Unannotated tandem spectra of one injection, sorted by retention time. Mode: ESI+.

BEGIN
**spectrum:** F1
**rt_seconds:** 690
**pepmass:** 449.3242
126.0924: 5.8
127.0060: 5.1
187.0343: 30.7
221.2284: 4.6
295.1015: 5.4
404.4389: 4.9
429.3753: 10.6
447.2865: 33.6
447.3851: 18.3
449.3231: 100.0
END

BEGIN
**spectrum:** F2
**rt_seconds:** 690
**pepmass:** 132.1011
86.0939: 31.1
87.0916: 2.8
90.9367: 2.5
97.0047: 6.3
106.0142: 5.2
111.0117: 4.6
121.9649: 100.0
122.9658: 2.0
123.9628: 16.2
132.1020: 24.6
END

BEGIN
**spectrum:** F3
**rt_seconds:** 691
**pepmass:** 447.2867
168.1058: 10.3
177.0948: 8.8
187.0368: 100.0
187.1548: 8.8
233.1699: 10.6
289.2801: 8.8
445.2289: 19.3
445.2595: 18.7
445.4119: 11.8
447.2880: 100.0
END

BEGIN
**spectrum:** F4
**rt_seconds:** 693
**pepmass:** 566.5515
144.0659: 14.5
264.2695: 100.0
265.2737: 29.8
282.2814: 55.7
283.2654: 21.4
300.2912: 29.2
310.3131: 15.1
548.5425: 82.7
549.5392: 26.6
566.5533: 97.2
END

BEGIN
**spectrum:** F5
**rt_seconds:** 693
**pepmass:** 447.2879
120.0840: 9.4
122.1042: 7.1
155.0123: 7.4
187.0362: 75.1
189.1147: 8.9
302.1975: 7.4
332.3708: 8.9
429.3869: 15.5
445.2470: 10.6
447.2864: 100.0
END

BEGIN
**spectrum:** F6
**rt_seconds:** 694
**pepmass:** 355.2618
124.1175: 7.1
207.1001: 9.2
236.2166: 8.3
263.2265: 10.1
272.8759: 10.7
279.1468: 8.6
333.3071: 9.5
337.1591: 8.0
353.3062: 11.0
355.2597: 100.0
END

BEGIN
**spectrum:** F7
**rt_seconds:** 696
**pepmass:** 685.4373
264.2701: 18.0
265.2669: 7.6
313.2689: 8.2
490.4753: 8.1
508.4724: 8.7
540.5196: 8.3
670.5272: 16.9
682.5485: 10.8
683.5618: 8.8
685.4341: 100.0
END

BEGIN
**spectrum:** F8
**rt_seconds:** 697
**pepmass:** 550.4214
142.0276: 8.8
171.1085: 6.8
264.2697: 6.5
265.2783: 8.9
378.4080: 46.1
379.4156: 15.1
396.4257: 16.8
548.4952: 8.0
548.5405: 22.4
550.4244: 100.0
END

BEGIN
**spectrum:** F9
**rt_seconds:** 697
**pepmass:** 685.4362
184.0772: 4.2
252.2661: 5.1
264.2671: 13.4
540.5260: 6.9
541.5396: 4.6
647.4443: 4.0
670.5215: 4.0
682.5636: 5.0
683.5241: 3.8
685.4341: 100.0
END

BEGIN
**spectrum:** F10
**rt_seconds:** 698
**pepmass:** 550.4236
264.2622: 13.3
265.2563: 9.7
378.4106: 64.4
397.4278: 13.3
529.4975: 14.7
532.4418: 9.7
547.3864: 12.8
547.4376: 12.0
548.5464: 9.7
550.4233: 100.0
END

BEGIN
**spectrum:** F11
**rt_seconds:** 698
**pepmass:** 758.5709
124.9990: 5.2
184.0731: 100.0
185.0762: 6.5
186.0778: 3.8
521.5307: 2.7
617.5029: 2.7
754.5572: 3.6
756.5338: 3.0
756.9856: 3.0
758.5718: 51.2
END

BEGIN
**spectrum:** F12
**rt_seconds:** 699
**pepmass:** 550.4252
264.2717: 21.4
378.4106: 32.1
379.4129: 8.4
396.4186: 9.5
397.4221: 8.0
528.9996: 5.7
529.4966: 6.2
547.4135: 11.1
548.4363: 7.0
550.4240: 100.0
END

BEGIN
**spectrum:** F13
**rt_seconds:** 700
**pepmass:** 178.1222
91.0556: 9.5
119.0492: 31.8
123.1145: 11.4
135.9255: 12.5
152.0198: 10.6
155.9358: 10.2
178.1243: 100.0
END

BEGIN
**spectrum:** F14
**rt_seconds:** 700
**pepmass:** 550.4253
124.0128: 7.9
131.0820: 8.6
155.0074: 8.2
264.2718: 18.6
378.4117: 47.9
379.4106: 19.3
396.4218: 17.2
531.4771: 9.3
547.4421: 10.6
550.4194: 100.0
END

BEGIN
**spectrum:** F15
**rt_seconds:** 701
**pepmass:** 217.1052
132.9640: 7.7
133.9317: 11.6
149.0927: 12.0
158.9564: 16.7
159.0502: 11.6
163.9341: 11.2
171.1132: 8.6
175.9617: 10.7
192.9711: 11.6
217.1068: 100.0
END

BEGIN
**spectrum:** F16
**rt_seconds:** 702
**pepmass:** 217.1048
133.9327: 26.0
144.9242: 5.2
151.9387: 26.0
153.9445: 11.8
217.1058: 100.0
END

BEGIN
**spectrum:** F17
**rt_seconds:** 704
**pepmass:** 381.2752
141.9920: 8.5
153.9957: 9.0
173.0922: 14.3
175.1480: 9.0
249.0976: 9.0
363.2488: 8.5
370.2496: 11.1
379.2882: 14.8
379.3197: 15.9
381.2750: 100.0
END

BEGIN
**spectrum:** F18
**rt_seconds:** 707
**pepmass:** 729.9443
138.0538: 5.5
144.0632: 5.0
184.0733: 100.0
185.0767: 6.2
186.0767: 6.6
204.0880: 16.2
264.2697: 7.1
407.1680: 6.1
685.4374: 25.3
686.4395: 21.1
END

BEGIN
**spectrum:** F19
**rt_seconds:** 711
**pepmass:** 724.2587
184.0730: 32.9
667.2032: 7.4
683.2327: 70.3
684.2396: 16.2
685.2293: 17.0
685.4368: 100.0
686.2396: 9.2
686.4377: 37.1
721.5854: 11.8
724.2536: 20.1
END

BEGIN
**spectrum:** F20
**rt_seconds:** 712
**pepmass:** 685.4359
183.8755: 1.5
276.1219: 1.4
306.2137: 1.4
353.1453: 1.8
545.4614: 1.7
643.2878: 3.4
644.2975: 2.1
682.5276: 1.5
683.5224: 2.6
685.4395: 100.0
END

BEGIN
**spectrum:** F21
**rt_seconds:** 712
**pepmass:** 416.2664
97.0278: 19.4
220.0499: 11.1
394.7666: 13.0
395.7540: 70.5
396.2633: 19.0
396.7605: 24.7
397.2499: 20.0
404.7576: 100.0
405.2597: 24.1
405.7578: 42.9
END

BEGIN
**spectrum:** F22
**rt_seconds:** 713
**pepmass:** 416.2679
85.0262: 10.1
97.0260: 17.1
395.7540: 89.7
396.2546: 59.0
396.7515: 44.5
397.2517: 15.3
404.6954: 10.6
404.7596: 100.0
405.2627: 31.7
405.7541: 40.5
END

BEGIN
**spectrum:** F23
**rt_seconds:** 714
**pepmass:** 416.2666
97.0325: 11.3
230.0073: 13.0
243.0844: 13.2
395.7562: 90.9
396.2537: 26.9
396.7521: 67.9
397.2539: 19.9
404.7603: 100.0
405.2523: 24.9
405.7592: 37.2
END

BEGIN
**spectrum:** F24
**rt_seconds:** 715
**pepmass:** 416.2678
395.2550: 11.9
395.7546: 100.0
396.2574: 40.9
396.7517: 27.8
397.2534: 18.0
397.7484: 15.8
404.7589: 63.2
405.2574: 22.6
405.7560: 34.2
406.2539: 15.1
END

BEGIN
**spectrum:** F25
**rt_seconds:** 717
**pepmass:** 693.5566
184.0716: 68.5
185.0757: 24.6
326.3083: 13.4
534.5183: 13.3
551.5043: 18.3
552.5378: 100.0
553.5427: 48.0
690.5492: 13.9
691.4536: 13.3
693.5580: 79.0
END

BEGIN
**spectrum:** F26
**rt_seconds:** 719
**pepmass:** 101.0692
98.0057: 9.2
101.0685: 100.0
END

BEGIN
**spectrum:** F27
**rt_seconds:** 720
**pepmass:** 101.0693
82.9339: 3.1
88.0202: 5.3
101.0691: 100.0
END

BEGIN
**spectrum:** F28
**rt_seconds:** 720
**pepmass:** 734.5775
184.0730: 100.0
282.2787: 19.3
300.2910: 7.2
554.5139: 33.7
555.5223: 7.8
572.5262: 94.7
573.5302: 38.9
574.5363: 7.7
732.5521: 52.6
734.5679: 9.9
END

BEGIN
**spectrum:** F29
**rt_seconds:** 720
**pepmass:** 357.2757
91.0507: 10.7
100.0704: 11.4
119.0836: 9.4
149.1342: 8.4
196.1304: 9.1
269.0913: 9.4
310.9781: 11.1
312.2381: 11.4
330.7058: 9.1
357.2788: 100.0
END

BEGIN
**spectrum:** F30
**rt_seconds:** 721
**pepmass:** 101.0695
100.0097: 6.9
100.0844: 10.4
101.0330: 5.7
101.0688: 100.0
END

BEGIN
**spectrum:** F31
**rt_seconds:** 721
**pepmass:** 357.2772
89.0565: 9.5
137.0999: 7.7
141.1258: 8.3
142.1178: 8.0
171.1152: 8.3
198.9542: 9.5
273.8890: 12.5
299.1714: 10.7
355.2922: 22.6
357.2784: 100.0
END

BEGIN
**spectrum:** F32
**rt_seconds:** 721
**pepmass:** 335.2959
79.0545: 10.4
81.0682: 16.8
106.0717: 13.1
135.1098: 10.1
151.1438: 19.3
191.1746: 19.9
237.1830: 12.2
289.2508: 19.3
333.1520: 15.6
335.2994: 100.0
END

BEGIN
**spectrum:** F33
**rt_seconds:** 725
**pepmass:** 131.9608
86.0940: 20.8
88.0012: 3.0
97.0074: 4.3
111.0208: 6.1
115.9637: 3.0
120.0250: 2.8
121.9648: 100.0
123.9629: 4.1
126.9680: 2.4
131.9623: 19.6
END

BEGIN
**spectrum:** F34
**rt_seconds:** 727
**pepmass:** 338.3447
95.0860: 93.1
97.0999: 89.7
114.0885: 100.0
125.0918: 89.7
142.9916: 89.7
167.0688: 96.6
233.2214: 89.7
264.8077: 96.6
310.7020: 96.6
318.3010: 89.7
END

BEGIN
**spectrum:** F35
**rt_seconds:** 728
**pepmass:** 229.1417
115.9652: 7.5
119.9739: 10.3
142.8580: 5.0
148.0884: 8.1
160.9770: 7.5
184.8908: 7.8
187.0640: 7.2
189.1141: 13.1
204.9674: 10.0
229.1409: 100.0
END

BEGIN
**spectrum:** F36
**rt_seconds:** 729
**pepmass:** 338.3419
97.0996: 12.0
123.1148: 8.3
129.1125: 10.5
143.0048: 10.8
179.1412: 8.0
215.0492: 8.3
297.1374: 8.0
318.3033: 8.0
336.3072: 10.5
338.3428: 100.0
END

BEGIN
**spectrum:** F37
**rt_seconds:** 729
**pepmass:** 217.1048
102.0864: 6.5
146.0956: 9.3
156.0584: 9.7
163.0956: 12.9
163.1532: 7.3
173.1105: 16.5
176.0444: 7.3
192.9683: 7.7
194.9630: 9.3
217.1048: 100.0
END

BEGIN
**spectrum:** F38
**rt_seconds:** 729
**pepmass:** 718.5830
184.0728: 100.0
264.2672: 7.0
282.2807: 9.6
300.2911: 9.0
538.5199: 23.7
556.5319: 84.4
557.5330: 28.9
577.5195: 15.5
715.4070: 6.2
718.5825: 8.9
END

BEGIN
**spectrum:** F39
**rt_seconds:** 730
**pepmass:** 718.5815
184.0737: 100.0
185.0773: 6.4
264.2687: 7.8
282.2799: 7.3
300.2949: 4.2
538.5215: 14.8
539.5267: 5.8
556.5289: 44.1
557.5298: 10.4
577.5131: 5.9
END

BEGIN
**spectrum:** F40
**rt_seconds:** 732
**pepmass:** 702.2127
167.0526: 16.3
184.0733: 100.0
223.0621: 26.0
285.0093: 21.3
299.0641: 25.3
355.0700: 49.4
371.1017: 31.2
429.0895: 22.2
445.1167: 26.1
699.5205: 15.4
END

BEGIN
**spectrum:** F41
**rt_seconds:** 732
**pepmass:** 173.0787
122.0238: 5.5
130.0622: 10.3
144.1025: 17.3
148.9750: 13.7
173.0765: 100.0
END

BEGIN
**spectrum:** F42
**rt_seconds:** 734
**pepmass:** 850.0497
184.0733: 6.0
319.9339: 2.6
431.9379: 3.4
635.9641: 3.3
675.9843: 6.7
807.9976: 100.0
809.0069: 12.3
847.6392: 2.9
848.5404: 3.9
850.0484: 27.1
END

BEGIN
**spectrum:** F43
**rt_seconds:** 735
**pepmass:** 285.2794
89.0561: 7.6
108.0901: 6.9
115.0743: 9.4
233.8998: 6.9
243.8845: 7.2
257.2472: 100.0
258.2544: 32.0
261.8965: 12.4
275.2617: 38.0
285.2797: 97.8
END

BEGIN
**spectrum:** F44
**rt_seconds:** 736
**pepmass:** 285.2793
89.0577: 3.5
111.1142: 3.2
233.8982: 3.4
257.2491: 100.0
258.2518: 11.6
261.8932: 5.6
275.2575: 21.4
276.2598: 3.4
279.9109: 4.2
285.2796: 87.1
END

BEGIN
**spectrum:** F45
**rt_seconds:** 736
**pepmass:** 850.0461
184.0728: 8.5
471.9570: 3.1
563.9617: 3.4
655.9785: 4.6
675.9830: 18.2
807.8673: 3.2
807.9995: 100.0
809.0055: 11.3
810.0021: 3.4
850.0477: 24.9
END

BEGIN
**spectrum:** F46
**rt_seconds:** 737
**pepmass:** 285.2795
116.9716: 7.6
117.0926: 7.1
131.0864: 8.0
201.1831: 6.6
257.2480: 99.5
258.2590: 15.0
261.8928: 9.6
263.8917: 12.5
275.2555: 32.6
285.2810: 100.0
END

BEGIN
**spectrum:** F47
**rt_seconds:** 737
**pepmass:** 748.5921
184.0732: 21.3
282.2812: 27.6
389.3055: 26.5
568.5341: 47.3
569.5353: 14.3
586.5421: 100.0
587.5413: 30.3
604.5338: 11.7
745.6162: 15.4
748.5870: 14.9
END

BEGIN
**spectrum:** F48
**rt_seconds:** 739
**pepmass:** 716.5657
184.0726: 39.7
252.2694: 16.7
264.2684: 100.0
265.2720: 20.8
282.2788: 12.6
518.4953: 16.0
536.5032: 23.3
537.5054: 12.1
698.5572: 37.5
699.5591: 18.7
END

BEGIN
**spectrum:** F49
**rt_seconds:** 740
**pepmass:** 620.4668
257.2119: 100.0
258.2160: 14.9
271.2285: 24.5
311.2968: 26.4
350.2467: 15.8
364.2632: 27.4
365.2641: 9.2
479.4454: 34.1
480.4506: 13.2
620.4670: 50.0
END

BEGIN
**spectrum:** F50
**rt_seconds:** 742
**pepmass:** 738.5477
184.0757: 7.1
301.2831: 2.7
311.2624: 5.0
558.4949: 2.8
573.5398: 2.9
597.4780: 12.4
598.4989: 3.1
599.5101: 3.2
603.5463: 3.7
738.5495: 100.0
END

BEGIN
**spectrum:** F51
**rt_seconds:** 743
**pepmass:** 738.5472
119.0859: 4.3
311.2632: 7.6
558.4954: 3.6
576.4868: 3.3
597.4885: 13.5
598.4877: 12.3
735.4677: 3.8
736.4628: 3.4
736.5946: 3.6
738.5499: 100.0
END

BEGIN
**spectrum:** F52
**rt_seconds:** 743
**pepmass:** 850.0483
135.0836: 4.7
184.0723: 73.0
185.0752: 7.6
543.9561: 4.7
563.9633: 4.7
675.9843: 15.2
808.0084: 100.0
809.0047: 31.1
848.5262: 11.1
850.0479: 53.7
END

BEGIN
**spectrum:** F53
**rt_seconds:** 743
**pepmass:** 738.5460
184.0702: 3.0
204.0816: 2.2
311.2645: 2.4
573.5407: 2.5
597.4888: 14.6
598.4939: 5.6
601.5074: 2.3
682.4976: 2.5
735.4910: 2.8
738.5479: 100.0
END

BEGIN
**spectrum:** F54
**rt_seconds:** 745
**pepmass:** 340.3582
83.0776: 6.0
97.0919: 5.4
128.1432: 6.2
296.1519: 8.4
296.3378: 7.3
321.3152: 9.1
322.3211: 8.8
338.3153: 7.5
338.3448: 18.8
340.3617: 100.0
END

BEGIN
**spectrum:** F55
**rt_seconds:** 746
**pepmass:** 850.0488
184.0724: 45.0
248.9174: 3.7
319.9414: 3.1
543.9636: 3.1
563.9589: 2.9
675.9877: 12.5
695.9895: 3.2
807.9991: 100.0
809.0049: 16.3
850.0464: 43.5
END

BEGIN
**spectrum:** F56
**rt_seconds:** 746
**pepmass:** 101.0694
100.0777: 25.5
101.0694: 100.0
101.1481: 3.8
END

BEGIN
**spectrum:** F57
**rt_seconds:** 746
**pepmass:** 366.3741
83.0817: 54.4
107.0916: 63.2
109.0993: 85.9
126.1392: 66.7
128.1040: 50.9
153.1313: 73.7
211.1509: 64.9
237.2330: 64.9
299.7116: 77.2
349.3440: 100.0
END

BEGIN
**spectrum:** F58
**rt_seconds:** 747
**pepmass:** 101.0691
89.0043: 12.5
101.0695: 100.0
END

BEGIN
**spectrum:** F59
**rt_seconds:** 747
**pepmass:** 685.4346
184.0738: 27.4
347.1497: 2.9
547.4738: 6.6
548.4659: 4.2
681.5226: 3.6
683.2101: 2.8
683.4330: 4.3
683.5131: 4.0
683.8911: 3.1
685.4330: 100.0
END

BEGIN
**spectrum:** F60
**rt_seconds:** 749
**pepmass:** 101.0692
83.0636: 4.1
84.0447: 5.2
101.0689: 100.0
END

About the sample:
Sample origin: Mus musculus
MS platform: maXis
Study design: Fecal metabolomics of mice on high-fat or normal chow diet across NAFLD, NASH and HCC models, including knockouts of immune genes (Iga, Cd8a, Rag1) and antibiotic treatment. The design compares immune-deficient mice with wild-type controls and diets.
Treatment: high-fat diet
Method: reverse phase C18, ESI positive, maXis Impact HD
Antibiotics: none
Health: NASH, obesity, no IgA
Time: 6 months
Strain: C57Bl/6
Material: feces
Extract: ethanol-water (9:1)
Genotype: Iga knockout
Study: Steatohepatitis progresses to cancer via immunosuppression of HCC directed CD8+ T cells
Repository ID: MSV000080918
